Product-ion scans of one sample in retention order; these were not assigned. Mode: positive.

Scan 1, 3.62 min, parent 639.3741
msms = [(639.3788, 783), (594.3350, 228), (593.3345, 791), (469.2539, 531), (468.2492, 999), (345.1761, 190), (344.1742, 501), (343.1627, 256), (301.1557, 227), (285.1591, 173)]

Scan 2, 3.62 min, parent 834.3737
msms = [(834.3741, 135), (531.1964, 73), (530.1996, 159), (405.1097, 23), (305.1853, 203), (181.1053, 117), (180.1017, 999)]

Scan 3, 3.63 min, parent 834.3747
msms = [(834.3781, 298), (532.2018, 24), (531.1964, 84), (530.1956, 274), (306.1895, 93), (305.1856, 343), (181.1051, 123), (180.1021, 999), (126.0917, 42)]

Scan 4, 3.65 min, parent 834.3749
msms = [(834.3757, 229), (532.2122, 33), (531.2036, 36), (530.1959, 164), (306.1848, 57), (305.1840, 256), (181.1034, 101), (180.1021, 999), (126.0898, 66), (121.0879, 23)]

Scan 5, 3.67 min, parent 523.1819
msms = [(523.1820, 999), (521.2767, 264), (221.1378, 245), (210.1166, 158), (177.1128, 223), (167.0876, 174), (166.0862, 866), (146.0914, 188), (133.0849, 373), (89.0593, 498)]

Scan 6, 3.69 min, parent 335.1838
msms = [(335.1829, 999), (333.1989, 11), (333.1709, 20), (333.0987, 22), (322.0961, 8), (167.0720, 8), (150.0648, 33), (149.0580, 17), (144.0990, 7), (105.0338, 11)]

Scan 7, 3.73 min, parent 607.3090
msms = [(605.2681, 181), (358.1815, 158), (357.1828, 158), (338.1067, 170), (317.1451, 150), (303.1701, 715), (247.0829, 152), (180.1021, 999), (103.0374, 206), (93.0731, 160)]

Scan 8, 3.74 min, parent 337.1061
msms = [(337.1050, 999), (335.2168, 31), (335.1820, 142), (321.1675, 6), (319.1766, 8), (271.0884, 7), (223.1341, 15), (175.1447, 6), (167.0695, 11), (117.0902, 7)]

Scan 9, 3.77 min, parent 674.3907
msms = [(674.3892, 999), (550.3054, 140), (549.2978, 145), (425.2254, 86), (424.2234, 190), (365.1389, 321), (343.1690, 75), (343.1528, 78), (337.1072, 230), (257.1283, 185)]

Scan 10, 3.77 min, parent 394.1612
msms = [(394.1649, 78), (392.2155, 128), (376.2327, 97), (374.2218, 134), (272.1293, 317), (263.0904, 77), (262.1170, 999), (234.1235, 60), (218.1438, 75), (213.1146, 80)]

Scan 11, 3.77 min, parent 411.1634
msms = [(411.1651, 999), (409.2261, 782), (349.0789, 177), (268.7099, 197), (257.0450, 221), (205.0725, 256), (185.1495, 246), (173.0939, 212), (153.1238, 212), (107.0829, 212)]

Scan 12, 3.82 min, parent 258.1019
msms = [(240.8976, 321), (229.0885, 345), (214.0963, 308), (205.1373, 321), (184.0750, 321), (164.0835, 419), (163.0738, 999), (149.0130, 407), (105.0813, 333), (95.0759, 333)]

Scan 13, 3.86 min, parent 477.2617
msms = [(475.2586, 187), (475.2002, 189), (459.2590, 175), (458.2468, 140), (345.2170, 264), (261.1111, 390), (239.1282, 670), (227.1253, 154), (164.0755, 306), (163.0756, 999)]

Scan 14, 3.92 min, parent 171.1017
msms = [(171.1031, 999), (135.0827, 126), (125.0952, 243), (111.0438, 175), (107.0848, 347), (101.0238, 442), (99.0437, 275), (93.0702, 162), (85.0649, 179), (81.0679, 133)]

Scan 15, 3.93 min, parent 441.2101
msms = [(441.2127, 999), (439.2336, 133), (425.3147, 459), (376.1979, 99), (353.1809, 103), (261.1090, 200), (245.1419, 113), (233.1774, 181), (175.1337, 117), (137.0605, 220)]

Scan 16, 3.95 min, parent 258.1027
msms = [(258.1008, 999), (215.0233, 681), (209.0705, 99), (206.0897, 198), (197.0857, 267), (197.0130, 586), (179.0009, 261), (164.0774, 99), (163.0741, 160), (105.0333, 203)]

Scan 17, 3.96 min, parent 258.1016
msms = [(258.1019, 999), (215.0222, 460), (206.0895, 139), (197.0838, 249), (197.0123, 313), (179.0015, 151), (164.0787, 107), (163.0759, 182), (160.9902, 98), (105.0328, 153)]

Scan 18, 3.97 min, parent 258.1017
msms = [(258.1006, 999), (215.0228, 533), (206.0882, 168), (197.0831, 254), (197.0119, 282), (179.0015, 195), (164.0779, 120), (163.0749, 215), (160.9906, 90), (105.0324, 206)]

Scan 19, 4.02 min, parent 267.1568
msms = [(267.1547, 999), (249.1456, 111), (238.0650, 73), (223.0919, 63), (151.1082, 53), (147.1298, 71), (139.0947, 61), (107.0882, 53), (96.0904, 63), (83.9023, 63)]

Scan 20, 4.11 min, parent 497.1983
msms = [(497.2008, 512), (495.2944, 70), (437.1756, 78), (378.1637, 53), (262.1141, 58), (261.1099, 999), (260.0943, 121), (259.0939, 780), (259.0495, 53), (149.0595, 53)]

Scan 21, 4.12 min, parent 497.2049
msms = [(495.2157, 24), (437.1738, 23), (263.0927, 21), (262.1156, 84), (261.1102, 564), (260.0962, 135), (259.0932, 999), (180.1014, 26), (175.1100, 27), (117.0695, 21)]

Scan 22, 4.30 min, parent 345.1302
msms = [(345.1333, 994), (343.2117, 104), (311.2192, 159), (215.0231, 125), (211.1351, 227), (164.0796, 114), (163.0748, 999), (149.0590, 224), (135.0444, 110), (105.0320, 257)]

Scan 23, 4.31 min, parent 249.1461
msms = [(249.1484, 999), (221.0912, 69), (181.0608, 69), (179.1508, 95), (171.0289, 48), (165.0634, 63), (149.0191, 61), (123.0793, 48), (118.0444, 54), (100.9890, 69)]

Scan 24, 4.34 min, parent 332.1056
msms = [(332.1064, 999), (313.2378, 40), (212.1404, 35), (195.0454, 37), (177.0282, 217), (158.1266, 32), (150.0645, 62), (149.0588, 691), (149.0134, 26), (140.0128, 311)]

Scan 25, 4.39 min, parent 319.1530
msms = [(319.1500, 999), (289.2336, 47), (279.9630, 57), (234.1075, 45), (222.1070, 69), (213.1423, 45), (197.1137, 107), (150.0606, 184), (149.0596, 149), (95.0472, 77)]

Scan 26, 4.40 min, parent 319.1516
msms = [(319.1536, 999), (311.1281, 84), (310.1614, 107), (309.1010, 72), (301.2067, 94), (220.0327, 76), (219.1333, 66), (205.1318, 74), (181.0509, 80), (150.0626, 123)]

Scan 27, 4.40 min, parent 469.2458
msms = [(469.2410, 822), (467.2613, 448), (467.2280, 236), (453.3281, 156), (321.1771, 156), (311.7063, 160), (261.1099, 999), (233.0704, 191), (187.1468, 250), (187.1104, 173)]

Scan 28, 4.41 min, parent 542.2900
msms = [(542.2884, 285), (484.2192, 29), (483.2133, 93), (381.1841, 37), (337.0986, 37), (267.1623, 24), (261.1098, 29), (217.1378, 22), (163.1163, 82), (162.1117, 999)]

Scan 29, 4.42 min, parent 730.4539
msms = [(730.4507, 999), (728.4470, 225), (727.4318, 50), (606.3748, 104), (605.3706, 207), (604.3564, 50), (481.2901, 93), (480.2831, 211), (479.2818, 155), (313.1919, 66)]

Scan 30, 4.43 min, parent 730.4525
msms = [(730.4547, 999), (728.4335, 151), (605.3740, 215), (604.2797, 62), (480.2841, 189), (479.2706, 72), (478.2751, 155), (313.1938, 68), (245.0691, 52), (145.1024, 65)]

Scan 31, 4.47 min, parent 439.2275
msms = [(439.2301, 999), (437.2789, 109), (436.8967, 88), (405.1435, 66), (377.1577, 72), (296.0864, 63), (189.1167, 134), (177.0515, 59), (149.0960, 72), (123.0434, 66)]

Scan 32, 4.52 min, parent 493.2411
msms = [(493.2414, 999), (491.2773, 68), (444.1325, 36), (393.2368, 29), (305.1392, 73), (250.1125, 29), (249.1489, 34), (249.1071, 71), (234.1090, 29), (105.0379, 34)]

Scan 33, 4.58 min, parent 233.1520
msms = [(233.1495, 999), (230.0790, 79), (220.0518, 127), (209.0928, 182), (183.0840, 71), (181.0175, 84), (149.9386, 84), (137.0184, 90), (136.9676, 100), (105.0338, 256)]

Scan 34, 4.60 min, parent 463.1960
msms = [(463.1939, 999), (461.2798, 87), (461.1817, 69), (427.2480, 47), (377.1932, 55), (296.6945, 46), (245.1474, 46), (159.1226, 58), (159.0757, 53), (99.0452, 57)]

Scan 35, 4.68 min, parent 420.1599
msms = [(420.1591, 999), (418.2687, 66), (417.2728, 43), (315.1140, 53), (314.1204, 170), (298.1286, 54), (285.1125, 62), (225.0851, 58), (223.0754, 89), (208.0760, 53)]

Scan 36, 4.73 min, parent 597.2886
msms = [(597.2885, 999), (595.3448, 133), (595.3182, 122), (409.1852, 149), (351.2121, 89), (337.1059, 84), (305.1827, 250), (303.1719, 100), (180.1019, 762), (120.0807, 84)]

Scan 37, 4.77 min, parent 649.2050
msms = [(339.1124, 41), (338.1079, 155), (337.2272, 24), (337.1052, 999), (336.0862, 23), (335.2157, 41), (335.1772, 23), (335.0898, 200), (304.2105, 23), (149.0601, 36)]

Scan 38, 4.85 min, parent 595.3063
msms = [(595.3100, 999), (593.3744, 59), (593.3337, 136), (409.2204, 50), (407.2036, 42), (337.1013, 62), (308.1007, 51), (293.1805, 42), (279.1584, 56), (180.0997, 45)]

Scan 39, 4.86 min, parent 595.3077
msms = [(595.3084, 999), (593.3281, 179), (593.2686, 72), (308.1011, 108), (307.0978, 106), (233.1776, 69), (175.1332, 102), (139.1089, 67), (125.0972, 71), (117.0898, 68)]

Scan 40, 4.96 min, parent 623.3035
msms = [(623.3049, 999), (621.4179, 331), (621.3083, 61), (435.1931, 78), (365.1331, 48), (337.1071, 107), (290.1808, 53), (233.0753, 116), (231.0518, 49), (209.0797, 55)]

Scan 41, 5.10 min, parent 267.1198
msms = [(267.1204, 999), (260.1349, 87), (249.1130, 84), (225.0007, 96), (186.9304, 102), (185.0405, 129), (183.0359, 78), (178.0516, 99), (121.1040, 175), (111.0807, 81)]

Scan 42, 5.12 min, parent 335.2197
msms = [(335.2191, 999), (333.2017, 40), (333.1556, 15), (277.2237, 13), (250.1391, 14), (179.0005, 14), (150.0647, 18), (149.0580, 55), (145.0855, 12), (105.0327, 27)]

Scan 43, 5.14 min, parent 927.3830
msms = [(927.3831, 999), (924.0100, 60), (923.0138, 114), (868.3622, 55), (867.3657, 205), (807.3378, 56), (747.3245, 62), (687.2975, 53), (627.2854, 55), (365.2123, 54)]

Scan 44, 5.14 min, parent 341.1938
msms = [(341.1941, 999), (339.1065, 131), (285.1320, 57), (221.7542, 47), (213.1887, 45), (175.1073, 47), (163.0748, 692), (147.0800, 41), (144.0921, 43), (105.0381, 109)]

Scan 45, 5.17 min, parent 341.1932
msms = [(341.1943, 999), (339.2487, 60), (339.1076, 138), (285.1269, 27), (279.1569, 28), (229.0711, 35), (163.1493, 30), (163.0748, 481), (163.0342, 29), (105.0326, 163)]

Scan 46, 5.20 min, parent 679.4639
msms = [(679.4624, 999), (677.3961, 49), (381.1341, 59), (366.1402, 136), (365.1367, 653), (364.1241, 58), (363.1172, 55), (338.1105, 48), (337.1049, 383), (163.0733, 62)]

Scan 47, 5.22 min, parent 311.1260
msms = [(311.1252, 999), (309.1716, 166), (295.2286, 124), (293.2034, 137), (149.1329, 121), (142.9379, 150), (137.0937, 121), (135.0823, 183), (125.0991, 232), (121.1032, 189)]

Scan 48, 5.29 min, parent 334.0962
msms = [(334.0963, 242), (215.0222, 37), (197.0115, 30), (179.0017, 30), (150.0626, 135), (149.0594, 999), (105.0332, 133)]

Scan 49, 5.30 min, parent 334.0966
msms = [(334.0968, 328), (215.0233, 38), (197.0139, 37), (179.0011, 27), (150.0628, 155), (149.0595, 999), (105.0335, 146)]

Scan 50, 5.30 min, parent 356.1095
msms = [(356.1102, 330), (311.0744, 43), (285.0638, 20), (217.0648, 34), (215.0220, 49), (197.0113, 51), (179.0003, 22), (149.0599, 999), (105.0332, 175)]

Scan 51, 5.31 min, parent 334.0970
msms = [(334.0969, 326), (215.0222, 47), (197.0118, 44), (179.0013, 24), (150.0629, 150), (149.0593, 999), (105.0333, 165)]

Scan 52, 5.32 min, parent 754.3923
msms = [(442.2159, 59), (441.2811, 256), (441.2092, 223), (440.2773, 999), (422.2664, 100), (337.1044, 84), (300.2625, 120), (299.2582, 567), (268.2639, 44), (149.0590, 136)]

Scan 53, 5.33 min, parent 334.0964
msms = [(334.0973, 323), (215.0230, 52), (197.0120, 49), (179.0016, 34), (150.0633, 157), (149.0595, 999), (105.0333, 137)]

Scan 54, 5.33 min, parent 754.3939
msms = [(441.2812, 276), (441.2109, 220), (440.2789, 999), (422.2633, 83), (379.2215, 51), (337.1045, 101), (300.2621, 83), (299.2581, 605), (268.2658, 73), (149.0580, 111)]

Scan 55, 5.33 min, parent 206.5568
msms = [(204.0572, 107), (197.0122, 187), (195.0487, 196), (180.0054, 66), (179.0019, 196), (165.1143, 159), (160.9906, 69), (124.0872, 62), (117.0020, 96), (105.0336, 999)]

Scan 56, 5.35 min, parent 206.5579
msms = [(204.0544, 129), (197.0112, 472), (195.0508, 88), (187.1227, 117), (179.0042, 187), (177.0421, 94), (166.1187, 82), (165.1129, 162), (106.0353, 248), (105.0336, 999)]

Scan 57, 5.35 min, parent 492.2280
msms = [(475.1050, 76), (371.0847, 33), (335.0993, 130), (334.0971, 999), (215.0229, 81), (197.0114, 65), (179.0023, 62), (160.9918, 42), (149.0594, 235), (105.0339, 98)]

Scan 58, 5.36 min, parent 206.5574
msms = [(204.0588, 140), (197.0122, 219), (195.0501, 440), (195.0084, 65), (178.9930, 112), (168.9951, 79), (165.1165, 122), (160.9925, 106), (150.9591, 87), (105.0335, 999)]

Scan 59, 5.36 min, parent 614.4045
msms = [(595.3467, 35), (453.2389, 43), (425.2509, 50), (301.2934, 109), (300.2894, 632), (283.2828, 193), (282.2794, 999), (264.2681, 53), (252.2685, 106), (227.1263, 46)]

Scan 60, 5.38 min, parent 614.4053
msms = [(453.2451, 31), (337.1055, 40), (301.2938, 107), (300.2911, 536), (300.2502, 27), (283.2829, 195), (282.2785, 999), (264.2642, 69), (252.2650, 42), (211.2054, 31)]

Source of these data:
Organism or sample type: Homo sapiens
Instrument: maXis
Material: feces
Study: Danone fermentation study
